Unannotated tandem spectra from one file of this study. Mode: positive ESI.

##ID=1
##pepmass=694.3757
m/z (Th)	I(rel) [%]
112.8956	43
114.8932	64
116.8917	10
122.9246	100
123.0805	5
161.1365	5
178.0858	4
198.8531	13
274.7855	9
312.9032	20

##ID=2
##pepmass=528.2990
m/z (Th)	I(rel) [%]
68.0496	68
143.1071	61
159.1169	100
211.1237	41

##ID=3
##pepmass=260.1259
m/z (Th)	I(rel) [%]
138.0999	19
188.0925	27
200.0928	100
218.8621	20
231.0650	31

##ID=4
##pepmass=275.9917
m/z (Th)	I(rel) [%]
196.0346	100
212.1424	2
258.1883	3
275.9915	4

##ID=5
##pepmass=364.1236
m/z (Th)	I(rel) [%]
103.0544	3
177.0566	2
191.0403	100
192.0443	2
196.0715	83
364.1288	3

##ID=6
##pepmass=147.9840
m/z (Th)	I(rel) [%]
64.9269	8
66.0339	3
72.0810	5
84.0441	3
105.0696	3
105.9538	29
106.9572	32
115.0415	2
120.0856	4
121.0756	3
123.9641	18
124.9676	16
130.0859	2
133.9595	14
134.9632	16
141.1132	2
144.1018	100
145.1053	19
147.9832	5

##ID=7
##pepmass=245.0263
m/z (Th)	I(rel) [%]
78.0337	32
123.0806	30
138.0910	100
150.9840	54
175.0968	39
183.1018	53
197.1376	30
199.1480	34
200.1429	54

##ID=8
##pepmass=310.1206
m/z (Th)	I(rel) [%]
57.0695	6
85.1015	2
95.0853	4
128.1066	2
164.1071	4
165.1123	2
221.1323	4
235.0781	6
236.0870	6
236.1841	4
239.1061	6
248.1416	4
267.1005	4
268.9966	3
274.1796	5
290.0815	2
295.0967	100
310.1201	58

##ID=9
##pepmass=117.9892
m/z (Th)	I(rel) [%]
58.0651	100
59.0729	43

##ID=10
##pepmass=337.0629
m/z (Th)	I(rel) [%]
132.0109	14
137.0572	12
154.0859	13
161.0024	6
164.9203	25
168.1019	12
168.8679	6
170.9429	11
180.0430	17
186.0029	11
191.0400	10
198.0585	12
227.0382	7
229.9475	8
230.1871	12
243.0541	13
245.0475	33
246.9791	10
254.8690	6
262.9703	16
271.0517	24
274.9767	13
279.1188	9
280.9813	10
287.0118	13
289.0607	51
294.1864	23
317.0566	100
317.0745	15

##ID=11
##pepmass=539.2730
m/z (Th)	I(rel) [%]
59.0604	39
79.0542	29
149.0624	33
173.0953	37
208.0387	100
401.2642	77
459.2620	59

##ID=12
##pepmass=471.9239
m/z (Th)	I(rel) [%]
51.0235	96
79.0543	46
106.0366	40
182.1634	67
275.8999	64
279.0029	68
302.8899	100
323.9198	83
337.9388	71
357.9260	61
371.9091	36
409.9314	85

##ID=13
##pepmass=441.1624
m/z (Th)	I(rel) [%]
59.0604	11
122.9536	15
124.0751	5
131.0488	8
178.0783	9
180.0809	40
184.1128	20
185.0558	5
190.0639	10
191.0742	7
199.1508	12
206.0867	13
207.0915	100
256.8096	24
258.1027	4
348.2109	15

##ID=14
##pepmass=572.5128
m/z (Th)	I(rel) [%]
55.0538	42
62.9291	100
82.0652	28
87.0438	95
91.0542	86
97.0757	58
112.8958	53
341.0155	61

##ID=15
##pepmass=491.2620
m/z (Th)	I(rel) [%]
59.0606	100
87.0270	24
135.0827	28
408.1877	98

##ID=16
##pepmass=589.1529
m/z (Th)	I(rel) [%]
59.0605	89
140.1428	100
142.0869	61
160.9686	40
217.0883	39
325.1362	89
348.0257	82

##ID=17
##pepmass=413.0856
m/z (Th)	I(rel) [%]
67.0546	59
69.0696	38
96.9222	26
112.8964	46
116.8904	39
129.0545	57
133.0645	100
144.1009	32
237.0523	55
339.0788	42

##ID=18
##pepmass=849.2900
m/z (Th)	I(rel) [%]
84.0815	22
172.1159	76
191.1179	39
222.1257	37
352.1144	21
435.9202	52
537.0281	22
599.8048	40
646.8939	51
716.9208	71
734.6922	100

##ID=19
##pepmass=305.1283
m/z (Th)	I(rel) [%]
57.0334	3
59.0603	100
249.1343	2
249.1885	2

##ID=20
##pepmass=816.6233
m/z (Th)	I(rel) [%]
58.9956	3
71.0728	6
86.0963	13
125.0001	4
184.0733	100
185.0765	2

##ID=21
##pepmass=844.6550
m/z (Th)	I(rel) [%]
60.0807	2
71.0733	3
86.0965	16
124.9997	4
184.0735	100
185.0771	3
349.1577	4

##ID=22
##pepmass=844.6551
m/z (Th)	I(rel) [%]
71.0732	5
73.0287	5
84.9108	2
86.0963	25
95.0866	9
104.1068	5
184.0734	100
185.0764	3
306.0104	5
333.0164	9
786.5997	5

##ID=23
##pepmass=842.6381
m/z (Th)	I(rel) [%]
60.0814	26
79.0540	19
86.0962	6
184.0730	100

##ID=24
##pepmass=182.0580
m/z (Th)	I(rel) [%]
182.0081	6
182.0574	43
182.1904	100

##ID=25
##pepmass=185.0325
m/z (Th)	I(rel) [%]
58.0527	43
58.9426	85
73.0278	48
98.9611	100
99.9694	96
116.9717	71
124.0095	70
167.1178	55
168.0575	55
170.1087	89

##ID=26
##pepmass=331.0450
m/z (Th)	I(rel) [%]
70.9811	27
82.0656	27
84.9598	22
97.9912	13
124.0067	26
126.0229	31
128.0016	24
154.0174	20
156.0336	17
164.0020	11
168.0332	29
169.0652	14
181.0655	100
182.0118	9
191.1060	22
198.0074	16
199.0756	51
207.0471	47
209.0231	21
213.1645	23
225.0549	51
225.9874	9
229.1599	33
275.1316	15
287.0558	41

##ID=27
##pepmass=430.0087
m/z (Th)	I(rel) [%]
90.9765	100
156.9481	5
157.1530	4
158.9640	28
226.0452	29
287.1450	7
311.1355	9
313.1129	3
324.9929	11
341.0190	4
384.1217	3
387.2074	3

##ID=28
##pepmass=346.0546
m/z (Th)	I(rel) [%]
70.0650	6
89.9397	8
112.0993	100
114.9714	18
172.0292	5
174.9560	13
181.0303	11
212.0246	13
217.0263	7
260.0092	10

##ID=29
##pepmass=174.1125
m/z (Th)	I(rel) [%]
113.1075	37
162.1119	100

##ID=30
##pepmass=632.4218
m/z (Th)	I(rel) [%]
112.8964	100
